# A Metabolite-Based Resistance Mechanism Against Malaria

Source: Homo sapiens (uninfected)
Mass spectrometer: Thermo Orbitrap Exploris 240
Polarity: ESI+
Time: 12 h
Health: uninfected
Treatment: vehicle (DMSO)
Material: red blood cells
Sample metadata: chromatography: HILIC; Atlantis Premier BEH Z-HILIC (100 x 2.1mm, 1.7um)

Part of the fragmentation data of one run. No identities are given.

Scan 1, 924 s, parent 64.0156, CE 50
50.502 83
51.419 100

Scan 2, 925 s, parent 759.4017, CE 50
459.747 100
741.109 99

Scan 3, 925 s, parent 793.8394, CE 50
84.081 100
233.155 72
265.303 73
427.315 74

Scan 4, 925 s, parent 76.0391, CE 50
67.886 90
71.807 83
76.039 100

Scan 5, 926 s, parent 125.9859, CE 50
81.033 79
84.960 57
108.045 100

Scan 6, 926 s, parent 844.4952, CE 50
654.360 100
655.353 61
767.435 76

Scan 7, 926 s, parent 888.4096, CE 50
110.071 100
120.081 31
129.102 37
130.361 17
228.417 17

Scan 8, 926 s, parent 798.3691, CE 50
635.490 100
774.199 95

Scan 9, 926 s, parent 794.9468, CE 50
110.071 100
129.102 66
367.778 52
529.296 46

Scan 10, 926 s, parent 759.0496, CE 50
785.261 89
833.858 95
845.448 82
1157.614 88
3085.257 88
3409.477 100

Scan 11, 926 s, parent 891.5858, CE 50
400.162 39
441.227 39
553.312 67
637.343 45
654.358 100
655.360 58
749.440 68
767.440 98
768.451 58
836.751 47
865.459 47

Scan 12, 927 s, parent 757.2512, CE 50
553.314 67
637.323 45
654.361 100
655.366 35
671.362 35
704.390 40

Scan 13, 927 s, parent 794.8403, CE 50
110.072 100
272.878 57
332.994 56
448.041 52
509.414 59
542.908 55
787.774 57

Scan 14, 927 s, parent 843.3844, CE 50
530.783 61
553.303 57
654.354 95
750.423 63
767.449 100
772.932 67

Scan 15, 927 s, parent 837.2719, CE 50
94.095 21
110.071 100
129.102 21
799.577 21

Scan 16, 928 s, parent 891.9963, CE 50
637.332 94
663.833 91
725.225 81
827.450 100
839.447 99

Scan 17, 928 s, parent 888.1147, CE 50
110.071 100
120.081 47
129.103 37
879.712 19

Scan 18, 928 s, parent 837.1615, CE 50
110.072 100
120.081 26
129.102 50
827.080 32

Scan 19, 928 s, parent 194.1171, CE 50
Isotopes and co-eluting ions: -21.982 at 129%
58.065 27
111.710 18
135.043 100
194.118 76

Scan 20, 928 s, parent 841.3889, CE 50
467.189 36
553.309 48
637.327 34
654.358 100
655.361 43
656.372 36
749.442 32
767.442 98
768.443 42
772.428 40
791.407 23
813.418 24
820.482 34
828.447 27

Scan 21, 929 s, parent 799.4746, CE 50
467.621 66
637.310 63
767.451 100
768.454 79
783.379 63
797.376 97

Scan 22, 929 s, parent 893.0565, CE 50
448.269 48
461.887 49
485.258 48
583.538 52
654.364 100
767.441 88
808.424 56
888.992 68

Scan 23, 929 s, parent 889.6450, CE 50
889.307 87
889.541 100
889.831 83
891.426 66
939.366 56
967.591 83
1136.290 77
2559.668 72
3081.630 89
4199.832 83

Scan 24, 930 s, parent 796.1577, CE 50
797.172 81
1588.323 73
3721.625 91
4349.877 100

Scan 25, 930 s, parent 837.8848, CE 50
110.071 100
402.400 32

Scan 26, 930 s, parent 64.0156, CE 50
43.545 96
51.966 93
61.169 100

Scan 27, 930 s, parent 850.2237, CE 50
850.007 63
850.519 100
871.128 54
1154.737 62
3152.675 73

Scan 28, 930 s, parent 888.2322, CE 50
110.071 100
120.081 62
129.103 33
212.248 20
288.981 22
304.944 24
312.957 19
700.325 25
733.265 22

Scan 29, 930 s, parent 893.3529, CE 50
400.154 50
467.187 68
621.349 58
646.355 58
654.362 100
655.357 75
767.451 80
768.450 82
772.422 81
820.472 67
866.508 91

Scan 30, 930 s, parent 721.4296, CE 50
655.977 100

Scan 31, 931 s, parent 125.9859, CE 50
60.004 52
84.960 99
108.044 100

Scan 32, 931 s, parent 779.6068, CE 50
779.792 100
1143.691 67

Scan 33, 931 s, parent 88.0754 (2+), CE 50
41.977 10
43.018 22
45.616 10
49.994 11
70.065 70
88.075 100
116.517 12

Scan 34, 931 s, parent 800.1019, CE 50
767.467 100

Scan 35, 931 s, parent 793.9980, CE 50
232.260 100
291.224 91

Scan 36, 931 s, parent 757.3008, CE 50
441.195 34
466.283 40
467.188 44
538.224 36
553.311 88
654.361 100
679.334 37
708.356 39

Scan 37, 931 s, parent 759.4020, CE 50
524.253 65
654.357 100

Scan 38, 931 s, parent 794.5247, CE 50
525.159 100
571.457 98

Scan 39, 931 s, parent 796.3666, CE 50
407.200 71
654.357 100
794.768 72

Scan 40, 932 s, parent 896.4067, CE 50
404.268 78
518.260 75
767.440 98
886.079 100

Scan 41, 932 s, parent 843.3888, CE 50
466.279 43
476.259 40
524.253 45
654.358 100
767.445 63

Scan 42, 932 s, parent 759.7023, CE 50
759.201 100
759.824 77
1054.598 60
1287.218 50
1761.641 51

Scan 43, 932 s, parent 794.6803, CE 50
85.652 68
110.071 100
123.170 66
206.855 81
228.433 80
264.656 67
321.804 64

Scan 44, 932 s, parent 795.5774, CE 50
84.081 51
86.029 35
110.071 100
143.908 32
233.827 36
456.355 38

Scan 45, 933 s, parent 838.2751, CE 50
110.071 100
110.883 49
120.081 68
129.102 56
293.307 48

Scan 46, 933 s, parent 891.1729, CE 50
467.191 45
524.251 31
553.309 60
554.292 31
637.333 48
654.359 100
655.359 44
693.378 35
749.440 30
767.437 96
768.444 44
772.425 41
820.476 43
866.502 45

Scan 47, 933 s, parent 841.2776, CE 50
467.189 29
524.245 27
538.224 25
553.310 38
637.328 38
654.355 94
655.364 36
656.372 38
749.442 39
767.443 100
768.447 33
772.428 34
775.438 25
820.489 48

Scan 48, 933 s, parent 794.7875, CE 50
516.958 95
718.682 100

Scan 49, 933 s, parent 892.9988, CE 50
610.312 42
637.323 36
654.357 100
681.387 47
767.443 65
768.446 49

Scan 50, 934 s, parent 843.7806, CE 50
504.221 38
654.359 87
767.440 100
772.424 77

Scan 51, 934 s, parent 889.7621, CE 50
416.736 42
654.355 100
657.828 48
767.442 85
886.952 63

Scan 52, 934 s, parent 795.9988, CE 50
587.820 75
760.752 100

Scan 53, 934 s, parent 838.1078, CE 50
110.071 100
228.429 59
366.377 52
447.364 63

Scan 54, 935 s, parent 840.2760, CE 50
711.439 87
717.224 81
767.435 100

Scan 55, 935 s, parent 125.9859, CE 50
44.594 49
48.528 45
62.342 57
108.044 100
111.576 49

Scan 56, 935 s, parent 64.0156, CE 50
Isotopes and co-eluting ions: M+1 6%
48.928 90
59.795 100

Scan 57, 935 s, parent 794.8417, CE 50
84.081 69
85.024 63
110.071 100
338.340 53
372.212 54

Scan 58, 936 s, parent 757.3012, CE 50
467.191 47
553.315 67
654.358 100
749.441 40

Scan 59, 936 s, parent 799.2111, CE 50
524.243 61
546.268 58
570.306 61
617.358 58
634.363 58
637.348 71
654.367 100
767.439 95

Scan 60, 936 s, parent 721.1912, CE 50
709.399 55
712.119 63
718.434 74
718.669 100

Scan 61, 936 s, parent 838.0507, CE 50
446.899 85
462.952 80
475.991 77
513.321 79
533.711 82
539.753 72
544.800 71
553.029 77
570.439 90
583.828 77
629.155 78
639.379 100
702.366 90

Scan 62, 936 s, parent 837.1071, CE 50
110.071 100
120.081 44
129.103 29
492.180 30
533.916 28

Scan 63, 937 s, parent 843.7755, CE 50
467.189 69
524.250 59
553.307 55
654.356 94
710.425 41
750.431 44
767.443 100
768.445 80

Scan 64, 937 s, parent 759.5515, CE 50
654.360 100

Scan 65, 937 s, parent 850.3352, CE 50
553.303 100

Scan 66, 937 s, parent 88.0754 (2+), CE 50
43.018 21
43.490 12
47.603 12
48.182 11
56.213 10
60.406 10
70.065 49
70.070 11
80.690 11
84.901 11
88.076 100
100.374 11
174.322 11

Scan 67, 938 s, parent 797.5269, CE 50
467.188 36
485.281 26
538.226 33
553.313 42
554.294 26
607.346 29
654.353 100
655.363 43
656.370 37
749.442 27
750.438 27
767.443 97
768.444 32
772.413 28

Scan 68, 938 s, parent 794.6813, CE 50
84.081 87
85.688 68
110.072 100
110.748 71
188.506 73
228.426 90
275.421 82

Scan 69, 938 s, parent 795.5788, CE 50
84.081 74
110.071 100
129.103 73
293.939 50
420.786 62

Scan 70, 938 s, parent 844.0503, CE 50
467.190 41
484.279 35
520.705 33
536.288 37
553.303 44
654.356 62
655.366 48
767.442 100

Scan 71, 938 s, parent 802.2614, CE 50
515.623 100

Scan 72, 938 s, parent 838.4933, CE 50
110.072 100
120.081 64
129.103 46
130.006 20

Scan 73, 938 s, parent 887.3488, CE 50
94.648 20
110.071 100
120.080 22
129.103 32
242.601 17

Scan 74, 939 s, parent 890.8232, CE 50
467.189 27
524.243 23
553.308 38
637.331 28
654.360 96
655.363 35
656.371 24
693.382 25
767.441 100
768.443 34
772.423 33
772.927 22
820.481 24
866.514 38

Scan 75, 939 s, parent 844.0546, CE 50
400.161 43
466.275 30
553.305 37
607.388 31
654.359 74
655.372 32
709.359 29
726.385 35
767.446 100
768.442 48
772.427 39

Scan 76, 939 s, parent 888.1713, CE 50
94.100 11
110.071 100
120.081 27
124.121 12
129.103 36
293.262 14
362.806 14

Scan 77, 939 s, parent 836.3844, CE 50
917.397 81
4811.641 100

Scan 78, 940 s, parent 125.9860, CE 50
42.260 32
42.277 31
64.702 30
84.960 45
108.044 100

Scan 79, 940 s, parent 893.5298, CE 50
417.216 39
497.210 43
538.308 45
553.309 50
654.357 100
767.444 96
772.421 50
846.481 46

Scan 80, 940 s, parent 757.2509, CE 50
425.223 36
467.187 57
526.286 44
536.303 33
544.293 35
553.307 49
555.280 37
654.356 100
749.439 49
754.557 51

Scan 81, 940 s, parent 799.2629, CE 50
497.742 49
553.311 59
637.330 60
654.352 93
767.440 57
773.431 77
793.425 100
797.730 50

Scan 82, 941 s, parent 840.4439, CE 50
467.186 47
654.357 100
767.450 87

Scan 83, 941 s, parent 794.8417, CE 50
84.081 69
86.097 68
110.071 100
185.005 55
351.905 65
370.861 51
428.852 59

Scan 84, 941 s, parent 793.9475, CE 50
84.081 99
94.283 99
110.071 100
113.546 84
189.292 91
194.211 76

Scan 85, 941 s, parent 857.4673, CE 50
790.472 100

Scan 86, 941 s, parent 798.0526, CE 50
526.109 98
555.752 100

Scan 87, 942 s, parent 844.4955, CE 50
646.302 57
767.436 100
772.416 68

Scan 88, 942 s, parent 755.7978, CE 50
110.071 100
138.942 83
237.846 82
451.311 83
491.265 83

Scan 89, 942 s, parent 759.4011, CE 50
451.485 63
476.270 77
553.310 88
654.371 100

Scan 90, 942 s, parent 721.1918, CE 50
413.687 63
583.516 57
718.906 100
719.334 82

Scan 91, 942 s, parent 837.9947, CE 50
788.807 100
794.207 95
